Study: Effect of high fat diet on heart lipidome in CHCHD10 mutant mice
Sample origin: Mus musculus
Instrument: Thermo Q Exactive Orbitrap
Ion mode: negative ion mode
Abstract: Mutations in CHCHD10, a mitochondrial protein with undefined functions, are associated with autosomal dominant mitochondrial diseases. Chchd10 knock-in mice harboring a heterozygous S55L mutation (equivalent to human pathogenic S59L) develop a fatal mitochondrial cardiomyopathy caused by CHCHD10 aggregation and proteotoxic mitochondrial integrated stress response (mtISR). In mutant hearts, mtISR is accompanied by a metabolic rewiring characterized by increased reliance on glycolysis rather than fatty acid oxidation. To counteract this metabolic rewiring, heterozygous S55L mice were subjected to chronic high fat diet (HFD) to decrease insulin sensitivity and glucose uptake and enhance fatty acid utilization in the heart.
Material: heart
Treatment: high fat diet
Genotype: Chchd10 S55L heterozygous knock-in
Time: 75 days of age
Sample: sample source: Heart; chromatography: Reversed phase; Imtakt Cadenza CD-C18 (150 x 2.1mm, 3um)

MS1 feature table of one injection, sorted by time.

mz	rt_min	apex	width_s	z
1452.080	19.58	3.0e5	6	1
834.505	19.58	2.1e5	6	-
962.679	19.58	2.0e5	9	1
937.630	19.58	1.9e5	8	-
750.002	19.58	1.3e5	6	-
937.480	19.58	1.2e5	7	1
746.549	19.58	1.2e5	5	-
942.570	19.58	1.1e5	6	-
765.563	19.58	9.9e4	7	-
798.563	19.58	9.5e4	5	-
1381.857	19.62	3.7e5	10	1
1554.140	19.62	2.6e5	20	-
1556.155	19.62	2.2e5	13	1
1462.122	19.62	1.1e5	5	-
908.638	19.66	4.0e5	29	-
1488.137	19.66	3.1e5	9	1
833.244	19.66	3.0e5	11	-
249.978	19.66	2.1e5	24	-
746.573	19.66	1.8e5	7	1
1563.154	19.66	1.7e5	13	-
870.623	19.66	1.7e5	10	-
1266.985	19.66	1.4e5	18	-
890.563	19.66	1.2e5	16	-
289.056	19.66	3.5e4	14	-
208.405	19.67	2.9e5	9	-
968.583	19.67	2.6e5	30	1
1555.149	19.67	2.5e5	13	-
1509.172	19.67	1.8e5	10	1
1019.539	19.67	1.6e5	10	-
208.280	19.67	1.2e5	7	-
876.635	19.67	1.1e5	7	-
916.571	19.69	4.1e5	11	1
962.566	19.69	3.9e5	9	1
831.973	19.69	2.7e5	15	2
973.688	19.69	1.9e5	11	-
729.543	19.71	2.7e5	9	-
831.993	19.71	2.6e5	11	-
884.576	19.71	1.8e5	14	1
1562.151	19.71	1.5e5	14	-
834.248	19.71	1.5e5	9	-
1535.188	19.71	1.3e5	7	1
208.656	19.71	5.0e4	9	-
793.600	19.73	3.5e5	12	-
703.550	19.73	3.4e5	12	1
584.527	19.73	3.1e5	8	1
821.622	19.73	2.8e5	18	-
909.641	19.73	2.4e5	14	-
946.585	19.73	1.6e5	9	1
1563.260	19.75	1.4e5	5	-
974.693	19.75	1.1e5	13	-
892.607	19.75	9.7e4	15	-
200.910	19.75	3.5e4	10	-
845.632	19.77	1.5e5	10	-
297.243	19.77	7.5e4	25	-
795.635	19.79	2.3e5	15	-
1553.199	19.81	2.0e5	9	1
1235.749	19.81	1.7e5	10	1
822.622	19.81	7.6e4	10	-
203.316	19.81	3.4e4	7	-
214.659	19.81	3.2e4	9	-
1514.152	19.83	3.2e5	9	1
769.620	19.83	2.6e5	12	-
1485.171	19.83	1.5e5	6	1
798.603	19.83	1.4e5	6	1
1590.150	19.83	1.1e5	7	-
930.547	19.83	9.2e4	13	-
1548.132	19.83	8.9e4	6	-
878.534	19.83	8.5e4	14	-
891.570	19.83	8.2e4	16	-
879.595	19.83	8.0e4	7	-
848.596	19.85	3.2e5	15	-
1522.121	19.85	2.2e5	8	1
872.655	19.85	1.9e5	15	1
1537.205	19.85	1.5e5	9	1
1579.219	19.85	1.4e5	6	1
1574.151	19.85	8.4e4	7	-
1568.192	19.85	8.4e4	10	-
869.610	19.85	7.5e4	12	-
886.558	19.85	5.8e4	8	-
346.056	19.85	3.2e4	8	-
846.562	19.87	3.8e5	17	1
836.543	19.87	2.1e5	12	-
820.548	19.87	1.7e5	13	-
1511.188	19.87	1.4e5	9	1
857.566	19.87	1.3e5	12	-
842.630	19.87	9.1e4	12	-
1454.097	19.87	8.4e4	8	1
1506.122	19.87	8.1e4	10	1
853.532	19.87	6.2e4	12	-
924.529	19.87	4.6e4	10	-
988.583	19.87	3.9e4	8	-
800.560	19.87	3.2e4	7	-
613.516	19.89	2.9e5	10	1
866.591	19.89	2.5e5	12	1
535.520	19.89	1.5e5	9	-
1264.077	19.89	9.7e4	6	-
770.627	19.89	9.7e4	10	-
856.505	19.89	8.6e4	7	-
681.522	19.89	7.9e4	10	-
852.527	19.89	7.0e4	13	-
1282.835	19.89	6.4e4	5	-
1263.072	19.89	6.3e4	7	-
861.714	19.89	5.3e4	7	-
819.616	19.91	2.0e5	15	-
879.548	19.91	1.9e5	12	1
586.496	19.91	1.0e5	8	1
722.606	19.91	9.9e4	9	1
942.585	19.91	9.8e4	8	-
841.571	19.91	7.4e4	15	-
675.536	19.91	6.0e4	6	-
784.504	19.91	5.8e4	9	-
575.538	19.91	5.2e4	13	-
631.523	19.91	5.1e4	6	-
950.610	19.91	4.9e4	12	-
848.700	19.91	4.8e4	6	-
625.515	19.91	4.4e4	10	-
874.658	19.91	3.4e4	6	-
862.520	19.92	1.2e5	7	1
899.582	19.92	4.8e4	14	-
481.333	19.92	4.4e4	7	-
811.527	19.94	2.7e5	12	1
866.629	19.94	2.0e5	21	1
789.543	19.94	1.7e5	21	-
965.619	19.94	1.3e5	12	1
943.600	19.94	1.2e5	12	1
994.598	19.94	1.2e5	13	1
625.553	19.94	1.1e5	9	1
722.550	19.94	9.4e4	8	1
851.518	19.94	7.5e4	15	-
888.605	19.94	6.7e4	13	1
618.524	19.94	6.2e4	9	-
1347.809	19.94	5.0e4	8	1
892.563	19.94	4.4e4	12	-
919.588	19.94	4.4e4	8	-
922.580	19.94	4.4e4	9	-
1233.731	19.94	4.4e4	6	-
1030.553	19.94	4.3e4	6	-
407.282	19.94	4.2e4	21	-
299.259	19.94	4.2e4	41	-
609.525	19.94	3.8e4	6	-
695.504	19.96	2.7e5	12	1
628.553	19.96	2.5e5	9	1
835.531	19.96	2.0e5	22	-
1331.819	19.96	1.5e5	9	1
896.639	19.96	8.8e4	9	-
746.513	19.96	8.2e4	16	-
696.540	19.96	5.9e4	9	-
934.575	19.96	5.5e4	8	-
308.997	19.96	3.2e4	9	-
645.542	19.98	2.1e5	10	1
985.573	19.98	8.9e4	10	-
898.581	19.98	8.8e4	20	-
1036.572	19.98	6.5e4	8	1
870.564	19.98	6.3e4	8	1
915.623	19.98	4.8e4	17	-
991.635	19.98	4.6e4	10	-
877.530	19.98	4.3e4	14	-
939.606	19.98	4.1e4	15	-
970.590	19.98	3.8e4	13	-
1033.608	19.98	3.5e4	6	-
825.609	20.00	1.5e5	8	-
826.609	20.00	1.4e5	8	-
805.581	20.00	8.6e4	22	-
827.518	20.00	6.2e4	9	-
902.511	20.00	5.7e4	9	1
886.519	20.00	5.1e4	9	-
982.608	20.00	3.8e4	7	-
1449.976	20.00	3.6e4	47	-
861.539	20.02	4.1e5	8	-
912.536	20.02	2.3e5	8	1
639.532	20.02	2.0e5	9	1
796.544	20.02	1.1e5	16	1
929.526	20.02	8.6e4	6	-
980.525	20.02	6.6e4	8	1
1199.793	20.02	6.5e4	8	1
1561.204	20.02	3.8e4	6	-
907.557	20.02	3.2e4	8	-
839.561	20.04	2.4e5	23	1
622.542	20.04	2.2e5	11	1
788.547	20.04	1.7e5	35	-
766.572	20.04	1.1e5	12	1
1554.127	20.04	1.1e5	5	1
906.519	20.04	8.0e4	6	-
859.529	20.04	6.7e4	14	-
612.514	20.04	5.6e4	7	-
1217.785	20.04	5.3e4	7	-
1530.130	20.04	3.9e4	9	-
327.180	20.04	3.5e4	22	-
786.527	20.06	2.1e5	8	1
1544.104	20.06	1.2e5	8	1
918.660	20.06	1.1e5	9	1
715.577	20.06	1.0e5	7	1
584.527	20.06	7.8e4	6	-
1576.098	20.06	6.0e4	11	-
1529.200	20.06	5.5e4	9	-
964.492	20.06	4.7e4	9	-
1519.091	20.06	4.6e4	7	-
1472.104	20.06	4.3e4	8	-
1503.183	20.06	4.1e4	9	-
1522.122	20.08	3.3e5	8	1
842.533	20.08	2.2e5	21	1
803.521	20.08	1.7e5	13	-
782.571	20.08	1.1e5	11	1
1496.108	20.08	9.3e4	9	1
1558.177	20.08	6.2e4	15	-
767.606	20.08	6.0e4	9	-
891.498	20.08	5.7e4	9	-
1520.105	20.10	9.0e4	12	1
821.553	20.10	7.0e4	14	-
1464.102	20.10	6.0e4	7	1
745.097	20.10	5.5e4	9	-
871.505	20.10	5.2e4	12	-
1003.470	20.10	4.2e4	8	-
663.629	20.10	4.2e4	9	-
362.876	20.10	3.9e4	23	-
481.332	20.10	3.7e4	7	-
1475.125	20.10	3.4e4	6	-
1512.099	20.12	3.9e5	8	1
828.518	20.12	2.9e5	12	-
1532.163	20.12	2.2e5	12	1
874.512	20.12	2.2e5	11	1
897.520	20.12	2.0e5	13	1
931.640	20.12	1.4e5	9	1
889.483	20.12	9.5e4	11	-
942.503	20.12	9.2e4	12	1
845.507	20.12	7.5e4	11	1
892.484	20.12	7.5e4	9	1
844.481	20.12	4.7e4	6	-
936.584	20.12	4.4e4	7	-
709.561	20.12	3.7e4	9	-
1530.208	20.12	3.5e4	8	-
1056.733	20.12	3.5e4	9	-
802.515	20.14	3.3e5	12	-
892.640	20.14	1.4e5	11	1
804.517	20.14	1.4e5	12	1
1540.132	20.14	1.3e5	7	1
1498.119	20.14	1.2e5	8	1
1178.781	20.14	1.1e5	11	1
908.637	20.14	1.0e5	12	-
931.491	20.14	9.5e4	12	1
896.506	20.14	9.3e4	15	-
890.487	20.14	8.8e4	11	-
473.283	20.14	7.5e4	37	-
1489.104	20.14	5.9e4	8	-
999.476	20.14	5.7e4	11	-
1538.117	20.14	5.1e4	14	1
648.956	20.14	4.9e4	16	-
1575.089	20.14	4.8e4	8	-
1535.179	20.14	4.6e4	19	-
1562.112	20.14	4.5e4	11	-
1597.072	20.14	4.0e4	7	-
1504.191	20.14	3.4e4	7	-
824.617	20.14	3.4e4	8	-
959.485	20.14	3.2e4	6	-
868.645	20.16	2.7e5	9	1
943.672	20.16	1.1e5	12	1
870.500	20.16	8.3e4	13	-
914.509	20.16	6.5e4	12	-
1580.084	20.16	6.2e4	7	1
864.513	20.16	4.9e4	8	-
1010.489	20.16	4.8e4	6	-
1467.977	20.16	4.5e4	41	-
913.496	20.16	4.4e4	13	-
651.951	20.16	4.3e4	26	-
1016.504	20.16	4.3e4	11	-
649.954	20.16	4.3e4	39	-
1575.241	20.16	3.6e4	7	1
926.523	20.16	3.6e4	7	-
714.546	20.18	2.1e5	12	1
948.519	20.18	1.4e5	14	1
1161.737	20.18	9.6e4	21	1
892.683	20.18	7.5e4	12	-
872.499	20.18	4.0e4	11	-
939.498	20.18	3.2e4	9	-
965.507	20.20	7.8e4	14	-
1516.129	20.20	7.6e4	7	1
760.567	20.20	5.1e4	7	-
865.659	20.20	4.6e4	9	-
1544.220	20.20	4.0e4	12	-
976.696	20.20	3.6e4	6	-
747.516	20.20	3.2e4	12	-
1586.953	20.22	2.9e5	9	1
873.635	20.22	8.0e4	20	-
952.630	20.22	5.2e4	9	-
836.594	20.22	4.8e4	8	-
633.620	20.22	4.1e4	11	-
888.534	20.22	3.5e4	11	-
886.519	20.22	3.3e4	6	-
838.561	20.24	4.1e5	13	-
820.616	20.24	1.1e5	11	1
1369.859	20.24	1.1e5	12	1
698.551	20.24	9.1e4	9	1
906.548	20.24	8.1e4	11	1
833.572	20.24	6.7e4	8	-
1401.882	20.24	5.9e4	7	1
982.601	20.24	5.2e4	8	-
837.599	20.24	4.3e4	9	-
923.537	20.24	4.0e4	9	-
1036.572	20.24	3.3e4	13	-
914.611	20.26	1.9e5	11	1
1152.764	20.26	1.6e5	11	1
855.549	20.26	1.3e5	12	1
863.613	20.26	1.3e5	11	1
866.629	20.26	9.0e4	9	1
822.635	20.26	5.5e4	7	-
1576.926	20.26	3.4e4	7	-
1517.208	20.26	3.3e4	5	1
816.614	20.28	3.4e5	12	-
857.676	20.28	3.3e5	9	1
910.656	20.28	3.2e5	9	-
868.610	20.28	1.5e5	11	1
917.658	20.28	6.0e4	11	-
866.664	20.28	5.0e4	8	-
859.526	20.28	3.8e4	27	-
978.643	20.28	3.5e4	8	-
259.001	20.28	3.2e4	16	-
953.621	20.30	1.8e5	9	1
873.674	20.30	1.4e5	9	1
757.619	20.30	1.2e5	12	1
852.656	20.30	9.3e4	12	1
746.515	20.30	5.9e4	28	-
1021.610	20.30	5.4e4	9	1
839.640	20.30	4.4e4	7	-
298.156	20.30	4.4e4	29	-
604.889	20.30	4.2e4	18	-
876.611	20.30	4.0e4	5	-
974.533	20.30	3.8e4	7	-
570.902	20.30	3.7e4	15	-
1037.585	20.30	3.6e4	7	-
269.044	20.30	3.5e4	19	-
631.890	20.30	3.2e4	19	-
231.932	20.32	3.0e5	122	-
1209.734	20.32	2.9e5	19	1
834.636	20.32	2.3e5	5	-
634.882	20.32	2.3e5	16	1
835.640	20.32	2.0e5	8	1
896.580	20.32	1.2e5	8	1
633.886	20.32	1.2e5	14	-
902.622	20.32	1.1e5	9	1
869.682	20.32	9.2e4	8	1
601.896	20.32	7.4e4	22	-
603.893	20.32	6.5e4	21	-
1277.722	20.32	6.4e4	12	1
842.631	20.32	4.5e4	19	-
618.887	20.32	3.8e4	22	-
807.617	20.33	1.6e5	8	1
265.148	20.33	1.1e5	15	-
755.580	20.33	1.1e5	12	1
632.886	20.33	1.0e5	28	-
600.897	20.33	7.1e4	15	-
913.571	20.33	6.7e4	9	-
970.610	20.33	5.0e4	14	-
624.533	20.33	4.4e4	5	-
947.601	20.33	4.1e4	8	1
838.635	20.33	3.6e4	12	-
248.922	20.33	3.5e4	16	-
652.948	20.33	3.2e4	40	-
808.587	20.35	1.1e5	11	-
826.643	20.35	1.1e5	11	1
1551.222	20.35	7.0e4	8	1
1574.148	20.35	5.2e4	6	-
983.545	20.37	6.7e4	15	-
1566.182	20.37	5.5e4	12	1
927.619	20.37	4.2e4	19	-
1548.135	20.37	3.3e4	11	-
1575.223	20.37	3.3e4	5	1
841.572	20.39	3.3e5	11	1
938.551	20.39	3.0e5	11	1
1558.157	20.39	1.9e5	7	1
894.661	20.39	1.7e5	12	1
860.537	20.39	1.6e5	14	-
872.642	20.39	1.3e5	14	-
979.637	20.39	1.2e5	15	1
955.542	20.39	8.9e4	13	-
1577.235	20.39	8.4e4	9	1
876.549	20.39	8.4e4	9	-
976.523	20.39	6.5e4	11	1
1237.763	20.39	6.1e4	27	1
928.524	20.39	5.3e4	21	-
926.507	20.39	4.9e4	7	-
989.507	20.39	4.5e4	11	1
965.659	20.39	4.5e4	9	1
226.996	20.39	4.1e4	29	-
1033.498	20.39	4.0e4	15	-
1550.153	20.39	3.7e4	6	-
987.644	20.39	3.5e4	11	-
1546.123	20.39	3.5e4	8	-
1572.131	20.39	3.4e4	6	-
989.661	20.39	3.3e4	12	-
911.651	20.41	4.1e5	24	1
836.536	20.41	2.5e5	14	1
1582.156	20.41	2.3e5	7	1
862.537	20.41	1.8e5	11	-
931.542	20.41	1.4e5	14	1
908.533	20.41	1.2e5	11	1
783.635	20.41	8.9e4	12	1
1235.747	20.41	8.8e4	21	-
740.561	20.41	8.7e4	11	1
886.542	20.41	8.0e4	9	-
1580.140	20.41	6.8e4	8	1
